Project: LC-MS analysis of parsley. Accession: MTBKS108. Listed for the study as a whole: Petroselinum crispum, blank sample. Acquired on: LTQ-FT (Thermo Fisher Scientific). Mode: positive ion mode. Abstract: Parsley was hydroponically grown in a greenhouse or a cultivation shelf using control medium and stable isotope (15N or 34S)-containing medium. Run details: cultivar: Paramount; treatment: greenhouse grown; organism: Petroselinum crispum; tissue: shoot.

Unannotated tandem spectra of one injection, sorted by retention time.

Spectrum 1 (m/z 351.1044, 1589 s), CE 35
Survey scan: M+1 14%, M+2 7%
strong (>30%): 190.0781
medium (5-30%): 144.0110 316.2172 334.2390

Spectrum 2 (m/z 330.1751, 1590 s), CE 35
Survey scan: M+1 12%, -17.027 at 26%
strong (>30%): 252.9555 312.2665 313.1487 313.9876 321.9568
medium (5-30%): 151.1611 152.0473 166.0086 169.0311 174.9833 234.0372 241.0679 242.1257 254.9537 269.1600 284.9872 286.2945 289.8951 295.2000 299.0298 322.8801
weak (<5%): 167.0549 179.1708 198.0349 253.9491 289.0253

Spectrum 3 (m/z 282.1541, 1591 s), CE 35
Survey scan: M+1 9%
strong (>30%): 228.8814 246.9061
medium (5-30%): 85.0236 162.9056 246.1891

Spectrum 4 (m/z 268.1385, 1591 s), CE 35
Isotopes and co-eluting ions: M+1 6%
strong (>30%): 232.9133 250.0519 250.8319
medium (5-30%): 89.0201 136.0613 143.8853 165.0702 169.8802 176.1506 196.9854 212.1946 222.1684 249.2771 253.0486

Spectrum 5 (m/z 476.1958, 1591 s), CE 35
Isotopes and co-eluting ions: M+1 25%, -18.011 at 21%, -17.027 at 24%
strong (>30%): 320.9895 338.8636 458.6624
medium (5-30%): 162.8585 278.9148 283.0421 296.8484 303.1721 320.3269 325.0301 329.0690 457.2714
weak (<5%): 296.0490

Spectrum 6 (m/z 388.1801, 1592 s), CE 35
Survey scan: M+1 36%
strong (>30%): 226.1907 238.9611
medium (5-30%): 114.9609 144.9691 162.9261 207.9425 208.9313 258.8658 295.0808 314.3307 322.7907 345.0898 352.8455 370.1187 371.0339
weak (<5%): 132.9144 358.2400

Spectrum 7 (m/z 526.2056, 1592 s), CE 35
strong (>30%): 202.0946 364.1691 508.2032
medium (5-30%): 279.1780 300.1057 346.0845 346.9732 350.1557 358.4329 379.1606 397.1250 421.1328 432.2955 480.2795
weak (<5%): 156.0997 176.8235 188.1404 297.1699 361.1765

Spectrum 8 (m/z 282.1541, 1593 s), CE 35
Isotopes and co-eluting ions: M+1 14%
strong (>30%): 228.8971 246.7202
medium (5-30%): 84.9817 162.8485 264.2386

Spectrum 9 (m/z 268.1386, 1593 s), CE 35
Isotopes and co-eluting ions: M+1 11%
strong (>30%): 233.0384 250.1518 250.8913
medium (5-30%): 88.9705 135.9892 162.9543 169.9170 197.1770 222.0813 240.2004 252.7995 258.9770
weak (<5%): 211.8154

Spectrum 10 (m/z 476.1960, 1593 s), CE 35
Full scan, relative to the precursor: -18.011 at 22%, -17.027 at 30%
strong (>30%): 320.9236 338.9773 458.6592
medium (5-30%): 144.9761 161.9279 163.0171 278.9798 282.8339 296.3458 297.0700 320.1932 324.9968 329.2432 337.0338 338.3048 440.2170 440.8830 457.5101
weak (<5%): 282.1563 347.1565

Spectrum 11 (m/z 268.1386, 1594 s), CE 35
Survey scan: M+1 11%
strong (>30%): 252.2508 253.0342
medium (5-30%): 97.0077 149.0247 167.1511 199.1441 206.0562 209.9393 220.9647 224.0071 225.9096 228.1091 229.0611 246.8999 253.8706 254.9365
weak (<5%): 222.1911 234.1598

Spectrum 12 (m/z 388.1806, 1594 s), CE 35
strong (>30%): 226.1535 238.9604 370.1272
medium (5-30%): 148.0645 166.8975 180.1142 189.8761 209.0117 258.7220 295.0727 301.2505 323.1629 327.8242 353.0128 358.1790 368.2050 379.2845
weak (<5%): 148.8785 312.9818 370.8618

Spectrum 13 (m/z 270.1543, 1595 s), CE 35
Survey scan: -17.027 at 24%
strong (>30%): 252.0855 253.0484
medium (5-30%): 123.8998 185.1382 210.2155 224.1818 226.1363 229.0232 242.0727 246.8645 254.9407 260.8122
weak (<5%): 116.1363 151.8811 169.9527 171.2040 234.2902 259.9299

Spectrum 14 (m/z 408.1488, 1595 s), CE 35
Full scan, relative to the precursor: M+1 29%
strong (>30%): 210.9384 260.9616
medium (5-30%): 247.0816
weak (<5%): 245.9765 390.1352

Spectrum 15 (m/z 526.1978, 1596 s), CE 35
strong (>30%): 201.9899 364.2366 508.1839
medium (5-30%): 156.1875 202.9450 279.1768 331.9819 346.2162 349.7700 350.3975 379.1567 381.4068 394.1086 397.0775 479.8293 480.8224 490.1421 495.9726
weak (<5%): 172.0994 197.0501 451.0954 482.2144

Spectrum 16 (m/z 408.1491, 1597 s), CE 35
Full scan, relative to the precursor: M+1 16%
strong (>30%): 210.9887
medium (5-30%): 228.7826 247.2257 261.0172

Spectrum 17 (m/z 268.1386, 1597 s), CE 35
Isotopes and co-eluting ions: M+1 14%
strong (>30%): 252.0917 253.1246
medium (5-30%): 94.9377 108.9258 154.1714 210.1548 212.7531 224.0841 226.1132 228.0254 228.9880 234.2243 246.8400
weak (<5%): 158.1121 166.9121 184.2360 233.2073 238.1113 240.0723

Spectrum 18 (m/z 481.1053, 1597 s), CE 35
strong (>30%): 352.0979
medium (5-30%): 463.2514

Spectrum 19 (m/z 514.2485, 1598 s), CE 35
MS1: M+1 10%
strong (>30%): 166.0133 280.1159 312.9069 361.3528 367.3317 388.1010 394.0161 410.9677 452.2579 460.2469 470.4919 496.0687 496.9903 505.3754
medium (5-30%): 166.9897 176.0346 195.1388 238.2766 284.3431 295.1629 317.3201 365.0948 382.1571 385.1306 461.4146 471.3732 479.2459 480.3762

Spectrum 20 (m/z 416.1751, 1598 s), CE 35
strong (>30%): 320.8297 338.8200
medium (5-30%): 152.0307 162.9555 166.0528 223.0067 254.0912 320.1705 337.9273 398.1547
weak (<5%): 372.2132

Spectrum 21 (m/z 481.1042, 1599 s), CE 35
strong (>30%): 352.0597
medium (5-30%): 463.1046

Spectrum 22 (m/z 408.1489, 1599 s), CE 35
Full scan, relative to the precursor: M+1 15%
strong (>30%): 211.1016
medium (5-30%): 247.2134 261.0711 390.1412

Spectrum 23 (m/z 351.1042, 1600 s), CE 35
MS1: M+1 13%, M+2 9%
strong (>30%): 219.1531 252.9513 305.0899 307.1451 333.2574
medium (5-30%): 147.9914 174.8829 176.0303 189.1573 204.8835 207.1311 209.0521 230.0040 232.1956 234.0408 251.1952 286.0758 289.2415 292.6830 306.3040 308.2005 315.1838 317.2285 321.1333 323.1472 332.3366 334.2033 335.8109

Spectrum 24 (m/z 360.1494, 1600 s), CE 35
strong (>30%): 181.1004 197.9957 247.1055 314.1786 324.8173 342.3456 343.0355
medium (5-30%): 129.9445 131.0641 135.0024 163.0730 168.1227 230.2043 235.0992 238.2028 241.7279 253.1295 264.0080 270.0214 273.1872 276.7700 278.8777 283.1326 288.9082 294.2859 323.6554 339.9584 351.3682

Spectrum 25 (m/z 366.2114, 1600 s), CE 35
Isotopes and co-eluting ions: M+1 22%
strong (>30%): 236.1284 348.1187
medium (5-30%): 186.0637 202.1355 204.0055 223.0723 237.1142 306.9463
weak (<5%): 218.9750 319.9788

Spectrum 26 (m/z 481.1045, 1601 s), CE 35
strong (>30%): 352.0428
medium (5-30%): 463.1059

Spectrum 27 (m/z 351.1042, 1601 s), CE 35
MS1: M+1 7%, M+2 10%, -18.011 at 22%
strong (>30%): 187.9906 209.0440 219.0948 253.0415 305.0689 307.1769 333.2755
medium (5-30%): 124.0976 131.1466 136.8575 175.0832 189.0919 191.9544 219.7990 222.2680 223.1426 232.2933 258.0747 259.0099 260.2139 273.2499 303.0891 315.1696 334.3888 342.3080
weak (<5%): 105.9139 130.0823 176.1492

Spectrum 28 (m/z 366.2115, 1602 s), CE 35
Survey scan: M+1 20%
strong (>30%): 236.1255 348.1961
medium (5-30%): 185.9095 201.9659 204.0723 222.0693 223.0173
weak (<5%): 156.1925 307.0656

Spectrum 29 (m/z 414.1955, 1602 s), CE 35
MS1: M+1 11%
strong (>30%): 252.0474
medium (5-30%): 145.9730 198.9626 396.2490
weak (<5%): 216.9993

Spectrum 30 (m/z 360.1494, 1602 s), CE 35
strong (>30%): 314.1703 324.8587 341.9546
medium (5-30%): 151.0885 151.9977 163.9536 180.8792 198.0335 239.0115 247.0302 275.8379 300.2350 300.8367 316.2478 326.2028 330.1994 342.8150 350.9691 353.6885
weak (<5%): 227.0651 258.2827 285.3060 323.3726

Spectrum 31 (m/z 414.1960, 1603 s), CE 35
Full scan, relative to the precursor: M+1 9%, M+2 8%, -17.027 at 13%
strong (>30%): 252.0107
medium (5-30%): 146.0077 199.1494 396.0596 396.8250

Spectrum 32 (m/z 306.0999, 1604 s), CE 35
strong (>30%): 143.9571

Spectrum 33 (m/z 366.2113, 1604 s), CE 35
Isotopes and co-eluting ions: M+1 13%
strong (>30%): 185.9971 204.1043 236.1519 348.2111
medium (5-30%): 202.1831 222.1042 223.1881 245.1952 261.1297 274.2748 319.9926 330.0069
weak (<5%): 208.7840 231.1359 234.2720 237.0430 306.9529 356.8101

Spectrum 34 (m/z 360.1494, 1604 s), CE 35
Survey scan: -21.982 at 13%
strong (>30%): 181.0044 314.1282 325.1173 342.3008
medium (5-30%): 144.9331 160.1938 163.0601 180.0361 196.8693 197.9893 212.0058 224.1528 225.9866 227.1161 231.1567 238.1994 247.1888 249.2386 276.9300 287.2284 298.3058 309.2921 324.2398 330.6692 332.3580 336.8653 343.0996 344.0446

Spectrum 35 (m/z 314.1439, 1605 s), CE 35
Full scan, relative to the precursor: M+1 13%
strong (>30%): 134.9036 296.1556 296.8106

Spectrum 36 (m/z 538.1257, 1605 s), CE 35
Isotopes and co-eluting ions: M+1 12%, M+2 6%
strong (>30%): 334.0535 409.0723
medium (5-30%): 231.0533 306.0745 520.1183
weak (<5%): 317.1500

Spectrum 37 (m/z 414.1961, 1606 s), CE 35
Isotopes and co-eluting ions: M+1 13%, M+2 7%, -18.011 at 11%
strong (>30%): 252.0673
medium (5-30%): 146.0988 199.0109 217.1104 294.8531 395.7225 396.4493

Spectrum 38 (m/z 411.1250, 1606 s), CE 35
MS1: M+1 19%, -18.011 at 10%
strong (>30%): 393.1455

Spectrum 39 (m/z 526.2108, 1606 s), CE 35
strong (>30%): 353.1772 364.1471 508.1760
medium (5-30%): 156.1557 165.9274 202.1212 325.1974 333.1455 342.1890 346.1754 350.2510 352.0502 397.2178 448.5056 465.2437 471.0189 509.2899
weak (<5%): 243.1611 293.9531 327.0825 351.1102 378.9561 392.0512 467.0900 482.4177 494.0750

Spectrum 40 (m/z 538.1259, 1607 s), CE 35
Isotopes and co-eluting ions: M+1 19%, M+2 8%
strong (>30%): 334.0160 409.0421
medium (5-30%): 231.0443 306.0900 520.1310
weak (<5%): 317.1453

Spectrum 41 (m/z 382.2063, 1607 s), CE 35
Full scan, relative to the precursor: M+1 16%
strong (>30%): 149.0872 166.9382 220.1606 292.9617 346.8578
medium (5-30%): 131.0188 132.1161 213.1343 214.1532 235.0805 236.9404 253.0626 275.0956 291.7665 310.8984 328.7055 336.8365 339.1130 363.4217 364.3049 365.0721 373.3156
weak (<5%): 341.3292

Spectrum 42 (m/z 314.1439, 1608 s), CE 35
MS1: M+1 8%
strong (>30%): 134.9478 296.8035
medium (5-30%): 296.0062

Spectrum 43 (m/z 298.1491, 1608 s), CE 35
strong (>30%): 118.9184 166.0594 180.0766 262.9107 280.1702 280.9354
medium (5-30%): 101.0407 135.9379 252.0612 279.1243 288.7005

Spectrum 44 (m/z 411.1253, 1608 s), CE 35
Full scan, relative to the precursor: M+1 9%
strong (>30%): 393.0872

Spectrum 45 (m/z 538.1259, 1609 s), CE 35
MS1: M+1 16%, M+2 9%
strong (>30%): 334.0077 409.0234
medium (5-30%): 231.1201 306.0849 520.2067
weak (<5%): 317.1742

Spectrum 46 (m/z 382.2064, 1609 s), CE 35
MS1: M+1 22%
strong (>30%): 148.9372 167.0230 328.8077 346.7072
medium (5-30%): 130.9672 132.8769 136.9075 184.9220 213.1301 214.1596 220.1250 252.9079 275.0349 293.1195 310.8489 336.2014 338.2424 364.2416 373.0223
weak (<5%): 168.8000 365.1733

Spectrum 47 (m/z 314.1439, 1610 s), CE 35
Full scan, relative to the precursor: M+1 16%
strong (>30%): 134.8616 296.8920
medium (5-30%): 296.2292

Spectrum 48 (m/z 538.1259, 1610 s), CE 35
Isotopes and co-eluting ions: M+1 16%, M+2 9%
strong (>30%): 334.0614 335.0483 409.0462 410.0734
medium (5-30%): 231.0460 306.0007 307.1304 520.1924 521.1601
weak (<5%): 317.0311

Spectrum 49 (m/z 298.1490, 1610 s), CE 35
strong (>30%): 118.8600 166.0345 179.9742 262.8234 280.7360
medium (5-30%): 100.9646 136.0111 279.7849 289.0298
weak (<5%): 252.1287

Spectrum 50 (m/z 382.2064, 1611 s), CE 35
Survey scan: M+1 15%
strong (>30%): 149.0510 167.0146 293.0383 364.1653
medium (5-30%): 120.8806 168.8648 213.0353 214.1419 220.0119 236.9040 267.0163 292.0891 310.9460 328.7496 334.2628 346.1431 346.8506 365.1238 372.8595
weak (<5%): 117.9578 165.0536 184.9665 202.9858 316.9070

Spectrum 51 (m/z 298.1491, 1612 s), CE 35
strong (>30%): 100.9309 118.9441 166.0345 180.0153 263.1058 280.8310
medium (5-30%): 136.0815 261.8026 279.2191 280.1397
weak (<5%): 288.8495
